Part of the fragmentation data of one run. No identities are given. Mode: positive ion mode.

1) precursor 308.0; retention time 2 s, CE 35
# M/Z	RelativeIntensity
175.1	87
180.2	28
202.1	311
208.1	61
209.1	97
216.1	24
238.0	32
244.0	954
245.1	125
265.9	519
280.0	999

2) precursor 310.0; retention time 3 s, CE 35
# M/Z	RelativeIntensity
177.1	58
202.0	96
204.1	188
208.1	54
209.1	70
210.1	38
244.1	318
245.2	133
246.1	602
247.1	68
267.4	120
268.1	507
281.3	155
282.1	999

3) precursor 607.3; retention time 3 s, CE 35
# M/Z	RelativeIntensity
363.2	79
395.2	999
396.3	55
575.4	25

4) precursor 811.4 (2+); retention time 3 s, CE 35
# M/Z	RelativeIntensity
666.1	136
680.1	538
681.0	79
722.3	81
723.1	99
736.6	999
737.4	137
788.1	167
793.6	84
1065.4	67
1066.4	51
1164.5	160
1165.5	112
1221.4	62

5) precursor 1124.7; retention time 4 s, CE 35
# M/Z	RelativeIntensity
995.6	70
1038.5	35
1066.5	999
1067.6	26
1096.5	30
1106.5	252

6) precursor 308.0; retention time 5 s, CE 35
# M/Z	RelativeIntensity
175.1	80
180.1	26
202.0	293
208.1	87
209.1	103
223.1	21
244.0	827
245.1	117
265.9	522
280.0	999

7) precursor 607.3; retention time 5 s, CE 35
# M/Z	RelativeIntensity
363.2	90
395.2	999
396.2	38
575.2	28

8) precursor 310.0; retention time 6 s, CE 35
# M/Z	RelativeIntensity
175.1	36
177.1	60
202.0	116
204.0	184
208.1	52
209.1	70
210.2	34
244.1	302
245.3	126
246.1	562
247.2	81
267.9	586
281.3	115
282.0	999

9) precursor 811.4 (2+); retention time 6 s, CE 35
# M/Z	RelativeIntensity
666.1	135
679.8	280
680.5	292
722.6	140
727.8	74
736.6	999
737.4	150
788.0	192
793.6	69
801.7	64
1065.4	75
1164.5	152
1165.6	108
1221.5	61

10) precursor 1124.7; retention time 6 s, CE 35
# M/Z	RelativeIntensity
995.5	87
1038.6	47
1065.9	167
1066.6	999
1067.6	32
1096.6	34
1106.6	335

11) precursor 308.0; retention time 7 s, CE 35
# M/Z	RelativeIntensity
175.1	90
180.2	38
202.1	278
208.2	64
209.2	79
223.0	34
238.0	29
244.1	813
245.1	105
266.0	487
280.0	999

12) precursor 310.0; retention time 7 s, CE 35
# M/Z	RelativeIntensity
177.0	83
202.1	122
204.0	172
208.1	55
209.1	75
210.1	42
211.2	42
244.1	350
245.2	159
246.0	592
247.1	85
268.0	650
281.1	143
282.0	999

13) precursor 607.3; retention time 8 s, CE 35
# M/Z	RelativeIntensity
363.2	97
395.2	999
396.1	64
575.3	29

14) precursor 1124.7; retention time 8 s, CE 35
# M/Z	RelativeIntensity
864.5	26
995.6	73
1038.6	50
1065.7	184
1066.6	999
1096.7	48
1106.1	51
1106.7	240

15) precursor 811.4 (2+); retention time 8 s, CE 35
# M/Z	RelativeIntensity
666.1	165
680.0	590
680.8	83
722.6	131
736.6	999
737.4	197
788.0	170
788.8	60
793.7	74
801.7	64
1065.4	66
1164.4	168
1165.5	124
1221.5	70

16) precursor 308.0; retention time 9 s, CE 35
# M/Z	RelativeIntensity
175.0	86
180.2	27
202.0	341
208.1	73
209.1	84
216.2	24
238.0	32
244.0	872
245.1	125
265.9	582
280.0	999

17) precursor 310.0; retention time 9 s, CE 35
# M/Z	RelativeIntensity
177.1	54
202.0	109
204.1	189
208.1	48
209.2	65
210.3	34
211.2	32
244.1	292
245.2	148
246.1	566
247.1	87
267.9	540
281.1	104
282.0	999

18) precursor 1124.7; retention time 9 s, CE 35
# M/Z	RelativeIntensity
864.5	21
994.5	51
995.5	74
1037.6	25
1038.6	37
1062.6	20
1065.6	677
1066.6	999
1095.7	24
1096.7	35
1105.6	165
1106.6	260

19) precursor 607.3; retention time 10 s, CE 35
# M/Z	RelativeIntensity
363.2	86
395.2	999
396.3	76
575.2	35

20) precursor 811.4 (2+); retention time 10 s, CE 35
# M/Z	RelativeIntensity
666.0	157
680.1	535
681.0	73
722.6	134
736.6	999
737.4	167
788.1	199
793.2	66
794.0	55
801.7	58
1065.4	71
1164.5	173
1165.5	112
1221.5	72

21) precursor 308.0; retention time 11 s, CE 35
# M/Z	RelativeIntensity
175.2	85
180.2	26
202.0	261
208.2	74
209.2	69
223.1	22
238.1	27
244.1	827
245.1	115
265.9	569
280.1	999

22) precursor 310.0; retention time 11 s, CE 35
# M/Z	RelativeIntensity
175.1	34
177.1	61
202.0	102
204.0	180
208.1	57
209.2	67
211.2	40
244.1	305
245.2	119
246.1	604
247.1	92
267.9	602
281.1	129
282.0	999

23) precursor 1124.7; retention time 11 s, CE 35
# M/Z	RelativeIntensity
995.6	73
1038.6	38
1065.7	169
1066.6	999
1096.7	33
1106.1	93
1106.8	200

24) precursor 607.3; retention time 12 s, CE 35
# M/Z	RelativeIntensity
363.2	78
395.2	999
396.3	52
575.2	27

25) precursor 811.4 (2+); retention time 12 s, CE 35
# M/Z	RelativeIntensity
666.2	140
680.2	503
680.9	99
722.7	110
736.7	999
737.4	270
788.3	209
793.2	57
794.0	85
802.1	56
1164.5	105
1165.6	152
1166.5	53
1222.7	61

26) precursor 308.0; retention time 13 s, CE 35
# M/Z	RelativeIntensity
175.1	78
180.2	40
202.0	262
208.1	91
209.1	88
216.1	23
223.0	25
237.9	20
244.1	899
245.0	126
265.9	546
280.1	999

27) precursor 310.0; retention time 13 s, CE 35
# M/Z	RelativeIntensity
177.0	52
202.0	103
204.1	168
208.2	61
209.2	72
210.1	36
211.2	33
244.1	320
245.1	121
246.0	585
247.1	85
267.9	620
281.2	104
282.0	999

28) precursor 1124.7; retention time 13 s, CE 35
# M/Z	RelativeIntensity
864.4	23
994.6	32
995.6	63
1038.6	43
1065.7	233
1066.6	999
1096.6	37
1105.7	47
1106.7	251

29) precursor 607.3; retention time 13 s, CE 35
# M/Z	RelativeIntensity
363.2	93
395.2	999
396.3	45
575.2	24

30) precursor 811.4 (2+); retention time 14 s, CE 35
# M/Z	RelativeIntensity
666.1	185
680.2	616
681.0	135
722.8	156
736.3	260
737.0	999
788.6	179
793.2	63
794.0	68
1066.4	67
1164.6	127
1165.5	160
1166.6	61
1222.6	72

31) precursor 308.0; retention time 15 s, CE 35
# M/Z	RelativeIntensity
175.0	80
180.2	29
202.0	283
208.2	74
209.2	80
223.1	20
238.1	32
244.1	911
245.1	128
266.0	606
280.0	999

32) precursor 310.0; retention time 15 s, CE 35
# M/Z	RelativeIntensity
175.0	24
177.2	44
202.0	111
204.0	189
208.1	44
209.2	64
210.2	39
239.9	24
244.1	276
245.1	107
246.0	496
247.2	92
267.9	537
282.0	999

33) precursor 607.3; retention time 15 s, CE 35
# M/Z	RelativeIntensity
363.2	84
395.2	999
396.3	78
575.3	26

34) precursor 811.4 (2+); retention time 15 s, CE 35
# M/Z	RelativeIntensity
666.1	131
680.0	499
680.9	84
722.4	76
723.1	90
736.5	999
737.4	138
787.8	96
788.5	114
793.2	68
1065.4	71
1164.5	155
1165.5	95
1221.5	61

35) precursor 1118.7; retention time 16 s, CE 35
# M/Z	RelativeIntensity
609.3	437
1071.0	999
1086.0	303

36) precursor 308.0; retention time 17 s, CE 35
# M/Z	RelativeIntensity
175.1	82
180.2	31
202.1	270
208.1	77
209.1	93
216.1	23
238.0	24
244.0	888
245.1	100
265.9	564
279.9	999

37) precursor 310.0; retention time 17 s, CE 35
# M/Z	RelativeIntensity
175.1	30
177.0	70
202.1	106
204.1	198
208.2	45
209.2	67
210.1	32
239.9	35
244.0	276
245.2	127
246.1	508
247.1	63
267.9	599
281.9	999

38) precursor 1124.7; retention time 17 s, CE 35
# M/Z	RelativeIntensity
863.4	21
864.4	22
994.6	67
995.6	73
1037.7	34
1038.7	40
1065.6	777
1066.6	999
1095.6	29
1096.6	32
1105.6	170
1106.6	269

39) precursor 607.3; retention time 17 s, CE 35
# M/Z	RelativeIntensity
363.3	78
395.2	999
396.2	43
575.2	26

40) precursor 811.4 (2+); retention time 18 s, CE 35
# M/Z	RelativeIntensity
665.8	82
666.5	102
680.1	578
680.9	93
722.6	131
736.6	999
737.4	175
788.1	200
793.2	68
801.7	67
1065.4	60
1164.5	158
1165.5	133
1221.5	59

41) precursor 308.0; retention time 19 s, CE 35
# M/Z	RelativeIntensity
175.1	129
180.1	35
202.0	298
208.4	68
209.1	112
216.1	29
244.1	896
245.2	152
265.9	493
280.0	999

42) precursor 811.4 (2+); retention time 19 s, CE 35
# M/Z	RelativeIntensity
665.8	101
666.5	133
679.8	421
680.5	526
722.6	209
736.3	896
737.0	999
787.8	165
788.5	218
793.2	107
1065.5	108
1164.5	258
1165.5	160
1221.6	117

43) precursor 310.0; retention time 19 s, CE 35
# M/Z	RelativeIntensity
175.0	35
177.2	63
202.0	124
204.0	196
208.2	58
209.2	67
210.1	32
244.1	314
245.2	139
246.1	581
247.2	82
267.9	583
281.2	122
282.0	999

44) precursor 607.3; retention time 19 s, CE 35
# M/Z	RelativeIntensity
363.2	96
395.2	999
396.3	56
575.2	21

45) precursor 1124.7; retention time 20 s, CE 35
# M/Z	RelativeIntensity
863.4	24
864.5	21
994.6	65
995.7	73
1037.7	30
1038.6	40
1065.6	779
1066.6	999
1095.6	32
1096.7	38
1105.6	173
1106.6	257

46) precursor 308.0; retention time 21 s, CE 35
# M/Z	RelativeIntensity
175.1	86
180.1	43
202.1	269
208.1	71
209.2	98
223.1	25
238.0	22
244.1	840
245.1	95
265.9	571
280.1	999

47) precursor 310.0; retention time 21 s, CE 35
# M/Z	RelativeIntensity
177.1	64
202.1	117
204.0	202
208.1	59
209.2	63
210.2	32
211.2	38
244.1	326
245.2	146
246.1	632
247.2	84
267.9	601
281.3	137
282.0	999

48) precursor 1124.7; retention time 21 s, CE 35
# M/Z	RelativeIntensity
899.5	20
994.6	46
995.6	70
1038.6	32
1062.8	20
1065.6	619
1066.6	999
1095.6	24
1096.7	32
1105.7	169
1106.6	218

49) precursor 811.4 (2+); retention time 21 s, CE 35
# M/Z	RelativeIntensity
666.1	106
680.2	505
680.9	194
722.8	144
728.1	57
736.8	999
737.5	318
788.4	234
793.5	114
1065.4	57
1066.5	67
1164.5	97
1165.5	179
1222.5	81

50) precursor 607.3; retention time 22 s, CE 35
# M/Z	RelativeIntensity
363.2	83
395.2	999
396.2	65
575.2	26

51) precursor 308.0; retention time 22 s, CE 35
# M/Z	RelativeIntensity
175.1	90
180.1	47
202.1	257
208.2	79
209.2	85
216.1	26
223.0	25
237.9	33
244.1	930
245.1	128
265.9	540
280.1	999

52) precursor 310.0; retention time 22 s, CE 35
# M/Z	RelativeIntensity
177.0	61
202.1	107
203.5	64
204.2	155
208.1	39
209.1	81
244.1	308
245.2	120
246.0	584
247.2	93
267.1	37
268.0	592
281.2	99
282.0	999

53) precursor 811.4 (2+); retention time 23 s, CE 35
# M/Z	RelativeIntensity
666.1	171
666.9	83
679.8	115
680.4	514
722.9	92
728.4	84
736.7	999
737.4	286
788.2	225
789.0	114
793.7	135
1164.6	129
1165.6	203
1222.6	145

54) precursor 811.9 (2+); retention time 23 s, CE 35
# M/Z	RelativeIntensity
666.1	135
679.8	109
680.5	550
723.0	175
736.8	999
737.5	429
788.4	140
789.0	101
793.6	114
802.1	88
1066.5	81
1164.7	117
1165.5	179
1222.5	83

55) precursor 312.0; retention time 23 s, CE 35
# M/Z	RelativeIntensity
177.1	55
204.0	154
206.1	57
210.1	31
211.2	79
218.1	29
242.0	36
244.0	24
246.0	645
247.0	125
248.1	379
249.1	41
269.9	487
283.9	999

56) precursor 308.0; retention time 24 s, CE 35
# M/Z	RelativeIntensity
175.0	100
180.1	33
202.0	282
208.1	70
209.1	103
223.0	21
238.1	32
244.0	925
245.1	139
266.0	596
280.0	999

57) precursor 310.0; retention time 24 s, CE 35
# M/Z	RelativeIntensity
175.1	34
177.1	53
202.0	105
204.0	187
208.1	51
209.1	62
240.1	29
244.1	286
245.1	95
246.1	579
247.1	66
267.3	38
267.9	519
282.0	999

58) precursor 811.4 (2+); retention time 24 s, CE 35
# M/Z	RelativeIntensity
665.8	68
666.5	129
680.1	548
681.0	123
722.8	125
723.6	62
736.6	999
737.4	318
788.4	245
793.2	58
794.1	76
1164.5	134
1165.6	147
1166.6	54

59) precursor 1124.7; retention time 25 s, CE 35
# M/Z	RelativeIntensity
863.6	21
994.5	47
995.5	66
1037.6	27
1038.5	37
1065.6	610
1066.6	999
1096.6	34
1105.6	132
1106.6	261

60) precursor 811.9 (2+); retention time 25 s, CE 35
# M/Z	RelativeIntensity
666.2	128
667.0	105
680.5	831
722.7	143
723.5	144
736.7	999
737.4	823
788.3	132
789.0	192
802.3	120
1164.5	95
1165.5	213
1166.5	128
1222.5	93

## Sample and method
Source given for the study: Arabidopsis thaliana
Instrument: LTQ-FT (Thermo Fisher Scientific)
Sample: isolate: KDRI2022_SE20_AT0001; organism: Arabidopsis thaliana; tissue: leaf; genotype: wild-type
Dataset: Arabidopsis thaliana leaf metabolite analysis for a software test
